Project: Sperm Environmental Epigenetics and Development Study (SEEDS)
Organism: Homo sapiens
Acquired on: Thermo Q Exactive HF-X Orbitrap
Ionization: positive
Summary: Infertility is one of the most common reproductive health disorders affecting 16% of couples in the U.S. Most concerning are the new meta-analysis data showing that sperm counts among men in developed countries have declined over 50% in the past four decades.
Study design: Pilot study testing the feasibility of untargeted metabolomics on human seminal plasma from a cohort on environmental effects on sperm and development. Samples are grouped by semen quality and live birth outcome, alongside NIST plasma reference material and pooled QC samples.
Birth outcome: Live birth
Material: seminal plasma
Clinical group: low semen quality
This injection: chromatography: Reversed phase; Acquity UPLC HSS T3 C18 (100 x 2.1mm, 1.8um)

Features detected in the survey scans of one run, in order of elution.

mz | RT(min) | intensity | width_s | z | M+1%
403.1711 | 1.60 | 4.7e6 | 7 | 1 | 22
101.0234 | 1.60 | 4.3e6 | 6 | - | -
115.0391 | 1.60 | 3.6e6 | 6 | - | -
282.0060 | 1.60 | 3.3e6 | 6 | - | -
266.0335 | 1.60 | 3.3e6 | 6 | - | -
597.1406 | 1.60 | 2.0e6 | 5 | - | -
149.0235 | 1.60 | 1.8e6 | 163 | - | -
141.0151 | 1.60 | 1.5e6 | 11 | - | -
281.0511 | 1.60 | 1.4e6 | 25 | - | -
138.0914 | 1.60 | 1.2e6 | 6 | - | -
762.3418 | 1.62 | 9.7e5 | 6 | - | -
261.1444 | 1.64 | 1.3e6 | 6 | - | -
366.1159 | 1.64 | 1.0e6 | 9 | - | -
118.1227 | 1.66 | 1.4e7 | 9 | 1 | 7
254.7854 | 1.66 | 1.4e7 | 5 | 3 | 37
150.9690 | 1.66 | 1.1e7 | 7 | - | -
132.9584 | 1.66 | 1.1e7 | 7 | - | -
120.9810 | 1.66 | 1.1e7 | 4 | - | -
136.9533 | 1.66 | 1.0e7 | 6 | - | -
163.9768 | 1.66 | 8.8e6 | 5 | - | -
84.9598 | 1.66 | 8.4e6 | 7 | - | -
118.9428 | 1.66 | 7.1e6 | 7 | - | -
149.9612 | 1.66 | 7.0e6 | 6 | - | -
98.9843 | 1.66 | 5.0e6 | 5 | - | -
116.9860 | 1.66 | 4.2e6 | 7 | - | -
248.7819 | 1.66 | 4.2e6 | 5 | - | -
90.9478 | 1.66 | 3.8e6 | 6 | - | -
159.0132 | 1.66 | 3.7e6 | 6 | - | -
127.0391 | 1.66 | 3.7e6 | 17 | - | -
134.9966 | 1.66 | 3.0e6 | 6 | - | -
104.9635 | 1.66 | 2.8e6 | 6 | - | -
143.0341 | 1.66 | 2.8e6 | 8 | - | -
148.9759 | 1.66 | 2.7e6 | 5 | - | -
172.9926 | 1.66 | 2.5e6 | 20 | - | -
167.9717 | 1.66 | 2.2e6 | 6 | - | -
191.0551 | 1.66 | 2.0e6 | 5 | - | -
177.9563 | 1.66 | 1.8e6 | 21 | - | -
108.9584 | 1.66 | 1.7e6 | 6 | - | -
191.9722 | 1.66 | 1.7e6 | 6 | - | -
181.9876 | 1.66 | 1.5e6 | 6 | - | -
129.0184 | 1.66 | 1.5e6 | 6 | - | -
130.9653 | 1.66 | 1.5e6 | 20 | - | -
111.0234 | 1.66 | 1.3e6 | 5 | - | -
178.9639 | 1.66 | 1.2e6 | 5 | - | -
130.9820 | 1.66 | 1.1e6 | 27 | - | -
122.9740 | 1.66 | 1.1e6 | 5 | - | -
135.9455 | 1.66 | 9.8e5 | 5 | - | -
125.9612 | 1.66 | 9.7e5 | 5 | - | -
123.9455 | 1.66 | 9.6e5 | 6 | - | -
149.0027 | 1.66 | 9.6e5 | 5 | - | -
152.9694 | 1.66 | 9.3e5 | 6 | - | -
244.0792 | 1.68 | 1.8e7 | 7 | 1 | 10
344.1339 | 1.68 | 1.4e7 | 9 | 1 | 13
381.6745 | 1.68 | 1.1e7 | 6 | 2 | 36
241.1547 | 1.68 | 5.4e6 | 35 | 1 | 12
140.0684 | 1.68 | 5.0e6 | 5 | - | -
326.1234 | 1.68 | 4.4e6 | 7 | - | -
215.0163 | 1.68 | 3.5e6 | 8 | - | -
284.0740 | 1.68 | 2.9e6 | 5 | - | -
384.1407 | 1.68 | 2.2e6 | 6 | - | -
226.0686 | 1.68 | 1.5e6 | 6 | - | -
239.1003 | 1.68 | 1.3e6 | 5 | - | -
203.0527 | 1.68 | 1.2e6 | 5 | - | -
213.1234 | 1.68 | 1.0e6 | 20 | - | -
129.0547 | 1.68 | 1.0e6 | 28 | - | -
100.0758 | 1.68 | 9.5e5 | 8 | - | -
264.0503 | 1.70 | 1.5e7 | 5 | 2 | 24
73.0649 | 1.70 | 1.1e7 | 76 | 1 | 5
200.1282 | 1.70 | 6.1e6 | 4 | - | -
345.0017 | 1.70 | 5.5e6 | 4 | - | -
329.0292 | 1.70 | 4.4e6 | 5 | - | -
210.6522 | 1.70 | 4.3e6 | 8 | - | -
203.2231 | 1.70 | 4.2e6 | 17 | 1 | 10
376.1583 | 1.70 | 3.7e6 | 9 | 2 | 25
343.9937 | 1.70 | 3.4e6 | 4 | - | -
420.2970 | 1.70 | 3.0e6 | 11 | - | -
322.0769 | 1.70 | 2.8e6 | 5 | - | -
344.0588 | 1.70 | 2.4e6 | 4 | - | -
392.1268 | 1.70 | 2.3e6 | 7 | - | -
345.0792 | 1.70 | 1.7e6 | 5 | - | -
213.0370 | 1.70 | 1.7e6 | 5 | - | -
129.1389 | 1.70 | 1.1e6 | 34 | - | -
395.1175 | 1.70 | 9.6e5 | 4 | - | -
508.1203 | 1.72 | 2.2e7 | 5 | - | -
386.0850 | 1.72 | 2.2e7 | 5 | 2 | 28
443.2069 | 1.72 | 2.1e7 | 4 | 2 | 48
230.1864 | 1.72 | 1.9e7 | 5 | - | -
114.0318 | 1.72 | 1.8e7 | 5 | - | -
511.1288 | 1.72 | 1.4e7 | 5 | - | -
133.0496 | 1.72 | 1.1e7 | 5 | - | -
97.0285 | 1.72 | 1.1e7 | 5 | - | -
542.0584 | 1.72 | 1.0e7 | 5 | - | -
95.0241 | 1.72 | 9.1e6 | 5 | - | -
543.0666 | 1.72 | 8.2e6 | 5 | - | -
295.8070 | 1.72 | 4.2e6 | 6 | 3 | 46
284.1128 | 1.72 | 3.9e6 | 5 | 1 | 14
268.0562 | 1.72 | 3.4e6 | 5 | - | -
314.1233 | 1.72 | 3.0e6 | 6 | - | -
283.0328 | 1.72 | 2.5e6 | 5 | - | -
373.1354 | 1.72 | 1.8e6 | 8 | - | -
182.0675 | 1.74 | 2.5e6 | 4 | - | -
260.1606 | 1.74 | 1.1e6 | 10 | - | -
133.0990 | 1.76 | 1.8e7 | 3 | - | -
132.1121 | 1.76 | 1.2e7 | 5 | - | -
115.0755 | 1.76 | 5.3e6 | 9 | - | -
87.0936 | 1.76 | 4.9e6 | 6 | - | -
187.1079 | 1.76 | 2.1e6 | 9 | - | -
70.0734 | 1.76 | 1.2e6 | 5 | - | -
97.0649 | 1.76 | 1.0e6 | 14 | - | -
152.0708 | 1.76 | 9.4e5 | 66 | - | -
470.1861 | 1.78 | 2.0e7 | 6 | 1 | 17
132.1059 | 1.78 | 1.8e7 | 5 | - | -
132.0975 | 1.78 | 1.3e7 | 6 | - | -
132.0925 | 1.78 | 9.2e6 | 5 | - | -
132.1080 | 1.78 | 7.2e6 | 5 | - | -
263.1965 | 1.78 | 7.2e6 | 5 | - | -
132.0746 | 1.78 | 5.6e6 | 6 | - | -
365.6138 | 1.78 | 2.5e6 | 5 | - | -
502.1231 | 1.78 | 1.0e6 | 6 | - | -
235.0609 | 1.80 | 2.1e7 | 5 | - | -
86.1022 | 1.80 | 2.5e6 | 5 | - | -
439.1916 | 1.80 | 2.3e6 | 5 | - | -
114.0915 | 1.80 | 1.8e6 | 20 | - | -
306.0949 | 1.80 | 9.0e5 | 7 | - | -
102.9703 | 1.82 | 1.1e7 | 5 | - | -
243.5791 | 1.82 | 8.3e6 | 7 | - | -
150.9690 | 1.82 | 8.0e6 | 5 | - | -
234.1085 | 1.82 | 3.7e6 | 8 | - | -
224.6055 | 1.82 | 2.0e6 | 5 | - | -
417.2092 | 1.82 | 1.6e6 | 7 | - | -
135.0111 | 1.82 | 1.3e6 | 7 | - | -
266.1023 | 1.82 | 9.9e5 | 8 | - | -
244.0792 | 1.85 | 1.0e7 | 8 | - | -
127.0368 | 1.85 | 8.0e6 | 6 | - | -
132.0661 | 1.85 | 7.5e6 | 6 | - | -
251.5653 | 1.85 | 5.5e6 | 5 | 2 | 15
98.9843 | 1.85 | 4.8e6 | 7 | - | -
331.1612 | 1.85 | 3.9e6 | 6 | - | -
148.9760 | 1.85 | 1.9e6 | 7 | - | -
194.0847 | 1.85 | 1.5e6 | 7 | - | -
72.0809 | 1.85 | 1.5e6 | 91 | - | -
172.1333 | 1.85 | 1.2e6 | 9 | - | -
118.1228 | 1.87 | 9.7e6 | 7 | - | -
87.0441 | 1.87 | 8.6e6 | 5 | - | -
242.6294 | 1.87 | 7.7e6 | 5 | - | -
90.0551 | 1.87 | 6.2e6 | 7 | - | -
139.0027 | 1.87 | 4.9e6 | 5 | - | -
157.0133 | 1.87 | 2.7e6 | 5 | - | -
307.0832 | 1.87 | 2.2e6 | 7 | 2 | 26
337.6769 | 1.87 | 1.9e6 | 5 | - | -
262.0911 | 1.87 | 1.4e6 | 6 | - | -
111.0078 | 1.87 | 1.3e6 | 4 | - | -
263.1601 | 1.87 | 1.3e6 | 5 | - | -
99.0440 | 1.87 | 1.1e6 | 6 | - | -
125.9613 | 1.87 | 8.2e5 | 6 | - | -
377.9265 | 1.90 | 4.8e6 | 5 | - | -
378.1773 | 1.90 | 3.8e6 | 5 | - | -
503.5668 | 1.90 | 2.4e6 | 7 | - | -
263.1965 | 1.92 | 1.1e7 | 8 | 1 | 15
204.0632 | 1.92 | 4.7e6 | 8 | - | -
133.1020 | 1.92 | 2.7e6 | 8 | - | -
216.0544 | 1.92 | 2.3e6 | 9 | - | -
317.1158 | 1.92 | 1.9e6 | 9 | - | -
432.2385 | 1.92 | 1.9e6 | 5 | - | -
285.1784 | 1.92 | 1.8e6 | 5 | - | -
232.0268 | 1.92 | 1.5e6 | 9 | - | -
75.0316 | 1.92 | 1.4e6 | 9 | - | -
301.1435 | 1.92 | 1.3e6 | 5 | - | -
335.0949 | 1.92 | 9.0e5 | 9 | - | -
133.0990 | 1.94 | 1.7e7 | 9 | - | -
166.0724 | 1.94 | 6.3e6 | 5 | - | -
176.0659 | 1.94 | 5.9e6 | 8 | - | -
188.0544 | 1.94 | 5.6e6 | 5 | - | -
155.0873 | 1.94 | 4.5e6 | 8 | - | -
184.1334 | 1.94 | 1.2e6 | 4 | - | -
73.0285 | 1.94 | 1.0e6 | 5 | - | -
339.0978 | 1.94 | 1.0e6 | 5 | - | -
132.1117 | 1.96 | 1.0e7 | 5 | - | -
132.0931 | 1.96 | 8.5e6 | 8 | - | -
132.1060 | 1.96 | 8.1e6 | 9 | - | -
132.4842 | 1.96 | 2.2e6 | 9 | - | -
131.7214 | 1.96 | 2.0e6 | 14 | - | -
245.0824 | 1.96 | 1.4e6 | 15 | - | -
158.1177 | 1.96 | 8.1e5 | 16 | - | -
316.1367 | 1.98 | 2.1e6 | 9 | - | -
434.2018 | 1.98 | 1.9e6 | 7 | - | -
86.1013 | 1.98 | 1.7e6 | 6 | - | -
203.0527 | 1.98 | 1.2e6 | 34 | - | -
286.0897 | 1.98 | 8.3e5 | 8 | - | -
223.0638 | 2.00 | 1.9e7 | 34 | - | -
102.9704 | 2.00 | 1.2e7 | 10 | - | -
230.1136 | 2.00 | 4.2e6 | 7 | 2 | 21
325.0432 | 2.00 | 3.5e6 | 4 | - | -
488.2356 | 2.00 | 1.5e6 | 9 | - | -
493.0834 | 2.00 | 1.2e6 | 4 | - | -
344.1340 | 2.03 | 9.4e6 | 6 | 1 | 15
136.0759 | 2.03 | 8.9e6 | 25 | - | -
338.1690 | 2.03 | 1.9e6 | 7 | 2 | 21
326.1234 | 2.03 | 1.8e6 | 7 | - | -
161.0122 | 2.03 | 1.7e6 | 7 | - | -
158.0814 | 2.03 | 1.1e6 | 7 | - | -
198.0738 | 2.03 | 9.9e5 | 6 | - | -
231.0977 | 2.03 | 8.2e5 | 6 | - | -
204.9795 | 2.05 | 1.5e7 | 6 | - | -
87.0442 | 2.05 | 1.4e7 | 6 | - | -
189.0072 | 2.05 | 1.3e7 | 6 | - | -
105.0548 | 2.05 | 1.2e7 | 6 | - | -
149.0187 | 2.05 | 8.5e6 | 6 | - | -
362.8440 | 2.05 | 7.9e6 | 6 | 3 | 50
314.1234 | 2.05 | 5.3e6 | 9 | 1 | 16
207.0177 | 2.05 | 3.5e6 | 6 | - | -
119.0705 | 2.05 | 3.5e6 | 6 | - | -
203.9717 | 2.05 | 2.2e6 | 6 | - | -
221.9823 | 2.05 | 1.9e6 | 6 | - | -
296.1130 | 2.05 | 1.7e6 | 9 | - | -
213.0238 | 2.05 | 1.5e6 | 6 | - | -
259.0926 | 2.05 | 1.3e6 | 7 | - | -
272.3848 | 2.05 | 1.2e6 | 6 | - | -
179.0229 | 2.05 | 1.1e6 | 6 | - | -
525.7582 | 2.05 | 1.0e6 | 9 | 2 | 56
120.9810 | 2.08 | 1.0e7 | 11 | - | -
350.8407 | 2.08 | 8.8e6 | 7 | 3 | 46
98.9843 | 2.08 | 5.1e6 | 44 | - | -
91.0391 | 2.08 | 5.0e6 | 31 | - | -
87.0805 | 2.08 | 4.2e6 | 154 | - | -
140.0684 | 2.08 | 3.1e6 | 18 | - | -
101.0962 | 2.08 | 2.6e6 | 85 | - | -
229.1241 | 2.08 | 2.3e6 | 7 | - | -
266.6400 | 2.08 | 1.6e6 | 6 | 2 | 25
226.0687 | 2.08 | 1.5e6 | 21 | - | -
108.0423 | 2.08 | 1.0e6 | 6 | - | -
73.0649 | 2.10 | 1.2e7 | 67 | - | -
144.9977 | 2.10 | 2.8e6 | 64 | - | -
86.0602 | 2.10 | 2.0e6 | 9 | - | -
130.9820 | 2.10 | 1.1e6 | 12 | - | -
102.9704 | 2.12 | 1.6e7 | 75 | - | -
136.9534 | 2.12 | 1.1e7 | 41 | 1 | 2
132.9584 | 2.12 | 1.0e7 | 21 | - | -
90.9478 | 2.12 | 4.3e6 | 44 | - | -
258.1337 | 2.12 | 3.2e6 | 16 | - | -
148.9760 | 2.12 | 2.8e6 | 72 | - | -
143.0341 | 2.12 | 2.4e6 | 15 | - | -
172.9926 | 2.12 | 2.1e6 | 47 | - | -
177.9563 | 2.12 | 1.8e6 | 44 | - | -
415.9431 | 2.12 | 1.2e6 | 7 | - | -
146.9377 | 2.12 | 8.8e5 | 43 | - | -
153.9561 | 2.12 | 8.3e5 | 27 | - | -
193.0683 | 2.15 | 1.7e7 | 4 | - | -
276.1443 | 2.15 | 8.2e6 | 12 | 1 | 11
85.0285 | 2.15 | 7.9e6 | 6 | 1 | 5
118.9428 | 2.15 | 7.2e6 | 40 | - | -
149.9612 | 2.15 | 7.1e6 | 54 | - | -
183.0266 | 2.15 | 2.3e6 | 7 | - | -
115.0391 | 2.15 | 2.3e6 | 13 | - | -
164.9483 | 2.15 | 1.9e6 | 31 | - | -
415.6925 | 2.15 | 1.7e6 | 7 | 2 | 29
138.0551 | 2.15 | 1.4e6 | 11 | - | -
123.9456 | 2.15 | 1.2e6 | 52 | - | -
217.0021 | 2.15 | 9.7e5 | 6 | - | -
174.9916 | 2.15 | 9.2e5 | 43 | - | -
161.0446 | 2.15 | 9.2e5 | 32 | - | -
97.0077 | 2.15 | 8.7e5 | 48 | - | -
372.9445 | 2.18 | 5.5e6 | 8 | 2 | 23
373.1952 | 2.18 | 3.9e6 | 9 | - | -
240.1207 | 2.18 | 2.9e6 | 8 | - | -
159.0654 | 2.18 | 2.8e6 | 8 | - | -
144.1021 | 2.18 | 2.1e6 | 9 | - | -
219.1360 | 2.18 | 1.7e6 | 6 | - | -
89.0598 | 2.18 | 1.5e6 | 21 | - | -
185.0423 | 2.18 | 1.4e6 | 12 | - | -
254.1023 | 2.18 | 1.1e6 | 8 | - | -
161.9729 | 2.18 | 8.4e5 | 79 | - | -
157.0474 | 2.20 | 3.9e6 | 6 | - | -
229.8015 | 2.20 | 2.1e6 | 6 | 3 | 26
344.1985 | 2.20 | 1.9e6 | 6 | - | -
102.0915 | 2.20 | 1.4e6 | 110 | - | -
135.9455 | 2.20 | 1.2e6 | 39 | - | -
130.9813 | 2.20 | 9.7e5 | 9 | - | -
190.9639 | 2.20 | 9.6e5 | 69 | - | -
219.0178 | 2.20 | 8.9e5 | 6 | - | -
129.0661 | 2.22 | 3.4e6 | 6 | - | -
346.1723 | 2.22 | 2.8e6 | 9 | - | -
167.9718 | 2.22 | 2.4e6 | 51 | - | -
108.9585 | 2.22 | 1.7e6 | 40 | - | -
350.1348 | 2.22 | 1.5e6 | 6 | - | -
233.7590 | 2.22 | 1.1e6 | 7 | - | -
125.9613 | 2.22 | 9.9e5 | 31 | - | -
358.1211 | 2.22 | 8.7e5 | 6 | - | -
342.1523 | 2.22 | 8.5e5 | 5 | - | -
661.3163 | 2.25 | 1.2e6 | 6 | - | -
330.1591 | 2.25 | 1.1e6 | 5 | - | -
189.0073 | 2.28 | 1.0e7 | 6 | - | -
204.9796 | 2.28 | 8.8e6 | 6 | - | -
394.7026 | 2.28 | 7.1e6 | 8 | 2 | 39
127.0368 | 2.28 | 6.7e6 | 6 | - | -
394.9533 | 2.28 | 5.4e6 | 8 | - | -
207.0178 | 2.28 | 4.6e6 | 6 | - | -
149.0188 | 2.28 | 3.8e6 | 6 | - | -
525.9349 | 2.28 | 1.6e6 | 6 | 3 | 75
124.0372 | 2.28 | 1.5e6 | 24 | - | -
221.9823 | 2.28 | 1.1e6 | 7 | - | -
235.9979 | 2.28 | 9.0e5 | 6 | - | -
118.1228 | 2.30 | 1.7e7 | 30 | - | -
176.9847 | 2.30 | 2.0e6 | 79 | - | -
201.0872 | 2.30 | 1.0e6 | 6 | - | -
138.0551 | 2.30 | 9.9e5 | 7 | - | -
130.9821 | 2.30 | 9.1e5 | 32 | - | -
545.7321 | 2.32 | 4.2e6 | 6 | 2 | 55
127.0504 | 2.32 | 1.4e6 | 7 | - | -
239.1028 | 2.35 | 1.6e7 | 6 | - | -
276.1443 | 2.35 | 8.3e6 | 9 | 1 | 13
444.4632 | 2.35 | 2.6e6 | 7 | - | -
546.2532 | 2.37 | 1.7e7 | 6 | 3 | 81
150.9691 | 2.37 | 1.3e7 | 28 | - | -
276.4452 | 2.37 | 7.3e6 | 6 | - | -
410.6932 | 2.37 | 6.5e6 | 4 | - | -
406.1818 | 2.37 | 5.1e6 | 6 | - | -
789.3753 | 2.37 | 4.6e6 | 6 | - | -
234.1338 | 2.37 | 3.8e6 | 10 | 1 | 12
444.2125 | 2.37 | 3.2e6 | 6 | 2 | 41
204.1233 | 2.37 | 1.6e6 | 9 | - | -
376.6506 | 2.37 | 8.2e5 | 7 | - | -
254.1024 | 2.40 | 2.1e6 | 6 | - | -
130.9654 | 2.40 | 1.5e6 | 91 | - | -
198.1127 | 2.40 | 1.5e6 | 7 | - | -
256.7578 | 2.40 | 1.2e6 | 9 | - | -
372.6675 | 2.42 | 2.1e7 | 7 | 2 | 30
294.1548 | 2.42 | 1.4e7 | 23 | 1 | 12
132.9585 | 2.42 | 1.3e7 | 10 | - | -
84.9598 | 2.42 | 9.1e6 | 32 | - | -
134.1177 | 2.42 | 8.8e6 | 28 | - | -
418.1936 | 2.42 | 2.6e6 | 6 | - | -
258.1337 | 2.42 | 2.5e6 | 6 | - | -
261.4297 | 2.42 | 1.6e6 | 7 | 3 | 36
386.6776 | 2.42 | 1.5e6 | 6 | - | -
447.7164 | 2.42 | 1.0e6 | 9 | - | -
383.6585 | 2.42 | 1.0e6 | 7 | - | -
515.9070 | 2.45 | 1.6e7 | 4 | 3 | 75
397.1720 | 2.45 | 1.1e7 | 4 | - | -
381.1569 | 2.45 | 3.8e6 | 6 | - | -
226.0688 | 2.45 | 1.6e6 | 19 | - | -
392.1480 | 2.45 | 1.6e6 | 6 | - | -
210.6523 | 2.47 | 3.4e6 | 6 | - | -
420.2972 | 2.47 | 2.2e6 | 6 | - | -
297.4717 | 2.50 | 2.0e7 | 4 | - | -
406.7135 | 2.50 | 4.8e6 | 4 | 2 | 42
406.9643 | 2.50 | 3.4e6 | 4 | - | -
503.2102 | 2.50 | 1.1e6 | 7 | - | -
223.0638 | 2.52 | 1.9e7 | 45 | - | -
118.1227 | 2.55 | 1.8e7 | 30 | - | -
150.9690 | 2.55 | 1.6e7 | 13 | 1 | 2
120.9810 | 2.55 | 1.0e7 | 7 | - | -
134.1177 | 2.55 | 9.7e6 | 9 | - | -
84.9598 | 2.55 | 9.3e6 | 9 | - | -
264.1442 | 2.55 | 6.8e6 | 12 | 1 | 11
187.0082 | 2.55 | 1.5e6 | 144 | - | -
111.0234 | 2.55 | 1.5e6 | 83 | - | -
153.0659 | 2.57 | 5.8e6 | 10 | - | -
260.1492 | 2.57 | 5.0e6 | 6 | 1 | 13
147.0847 | 2.57 | 4.9e6 | 4 | - | -
252.1085 | 2.57 | 3.5e6 | 6 | - | -
127.0391 | 2.57 | 2.9e6 | 42 | - | -
227.9384 | 2.57 | 9.2e5 | 69 | - | -
154.0500 | 2.59 | 7.7e6 | 6 | - | -
338.1689 | 2.59 | 2.6e6 | 7 | - | -
143.0341 | 2.59 | 1.7e6 | 16 | - | -
295.6609 | 2.62 | 9.7e6 | 4 | - | -
120.9810 | 2.62 | 9.2e6 | 13 | - | -
322.1560 | 2.62 | 2.5e6 | 4 | - | -
122.9741 | 2.62 | 1.9e6 | 76 | - | -
178.9639 | 2.62 | 1.5e6 | 78 | - | -
116.9860 | 2.64 | 1.2e7 | 23 | - | -
444.4581 | 2.64 | 3.8e6 | 6 | 2 | 40
173.0787 | 2.64 | 3.8e6 | 7 | - | -
444.7091 | 2.64 | 3.2e6 | 7 | - | -
154.0693 | 2.64 | 2.8e6 | 6 | - | -
198.1127 | 2.64 | 2.5e6 | 7 | - | -
234.1337 | 2.64 | 2.3e6 | 7 | - | -
216.1232 | 2.64 | 1.4e6 | 6 | - | -
171.0630 | 2.64 | 9.7e5 | 11 | - | -
176.0513 | 2.66 | 2.6e6 | 7 | - | -
154.0631 | 2.66 | 1.9e6 | 4 | - | -
155.0703 | 2.66 | 9.3e5 | 7 | - | -
296.1242 | 2.69 | 1.5e7 | 6 | - | -
153.0622 | 2.69 | 1.8e6 | 7 | - | -
206.0425 | 2.74 | 7.5e6 | 4 | - | -
249.0541 | 2.74 | 2.0e6 | 6 | - | -
106.0500 | 2.74 | 1.2e6 | 14 | - | -
132.9584 | 2.76 | 1.7e7 | 27 | - | -
346.4339 | 2.76 | 6.2e6 | 6 | - | -
166.0501 | 2.76 | 4.9e6 | 6 | - | -
346.6847 | 2.76 | 4.8e6 | 6 | - | -
153.0409 | 2.76 | 3.2e6 | 6 | - | -
461.5764 | 2.76 | 2.7e6 | 6 | - | -
143.0341 | 2.76 | 1.6e6 | 17 | - | -
116.9860 | 2.78 | 1.4e7 | 7 | - | -
246.1337 | 2.78 | 3.3e6 | 10 | 1 | 10
386.6773 | 2.78 | 3.1e6 | 4 | - | -
414.6561 | 2.78 | 2.6e6 | 6 | - | -
127.0392 | 2.78 | 2.2e6 | 19 | - | -
